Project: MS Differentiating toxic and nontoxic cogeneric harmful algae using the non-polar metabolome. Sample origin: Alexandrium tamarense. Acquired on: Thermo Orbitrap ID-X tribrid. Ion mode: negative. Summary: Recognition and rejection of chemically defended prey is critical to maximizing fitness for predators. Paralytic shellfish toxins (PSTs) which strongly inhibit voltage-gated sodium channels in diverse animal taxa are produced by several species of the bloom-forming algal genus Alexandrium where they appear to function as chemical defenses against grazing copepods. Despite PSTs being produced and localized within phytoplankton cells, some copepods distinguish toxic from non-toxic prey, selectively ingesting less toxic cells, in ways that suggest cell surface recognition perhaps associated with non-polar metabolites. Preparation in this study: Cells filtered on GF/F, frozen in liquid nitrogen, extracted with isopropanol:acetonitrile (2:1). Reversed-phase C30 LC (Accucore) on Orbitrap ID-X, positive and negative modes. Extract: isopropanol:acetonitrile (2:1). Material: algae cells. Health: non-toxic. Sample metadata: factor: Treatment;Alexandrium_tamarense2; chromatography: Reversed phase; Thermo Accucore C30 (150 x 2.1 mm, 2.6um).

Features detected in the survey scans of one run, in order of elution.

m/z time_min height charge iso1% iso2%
954.516 5.50 1.0e5 - - -
1406.038 5.51 1.8e5 1 134 58
1619.039 5.51 1.2e5 1 79 -
881.575 5.52 6.3e5 1 69 22
827.539 5.52 4.6e5 1 57 29
248.961 5.52 2.4e5 - - -
880.579 5.52 1.7e5 - - -
1041.704 5.52 1.3e5 1 95 -
1433.040 5.52 1.1e5 - - -
823.515 5.53 2.4e5 1 50 -
858.548 5.53 2.0e5 1 39 -
595.542 5.53 1.6e5 1 47 -
941.673 5.53 1.2e5 - - -
951.545 5.54 1.8e5 - - -
1634.161 5.56 1.2e5 1 135 -
276.992 5.56 1.1e5 - - -
299.099 5.57 4.3e5 - - -
694.563 5.57 4.2e5 1 47 12
799.582 5.58 1.7e5 1 42 -
823.609 5.58 1.7e5 1 54 -
759.577 5.58 1.4e5 - - -
955.529 5.58 1.1e5 1 63 -
1009.555 5.58 1.0e5 1 96 -
691.500 5.59 6.1e5 1 35 -
719.594 5.59 4.5e5 1 44 14
697.468 5.59 4.0e5 1 35 -
645.495 5.59 2.1e5 1 46 -
957.683 5.59 1.9e5 1 60 -
856.607 5.59 1.2e5 1 83 -
760.581 5.59 1.1e5 - - -
789.565 5.60 5.9e5 1 34 -
1152.946 5.60 1.6e5 - - -
745.599 5.60 1.3e5 1 42 -
677.572 5.60 1.0e5 - - -
745.610 5.61 4.1e5 1 60 17
787.594 5.61 3.4e5 1 48 -
1179.942 5.61 2.4e5 1 85 -
672.534 5.61 1.7e5 - - -
757.562 5.61 1.2e5 1 63 -
971.566 5.61 1.0e5 - - -
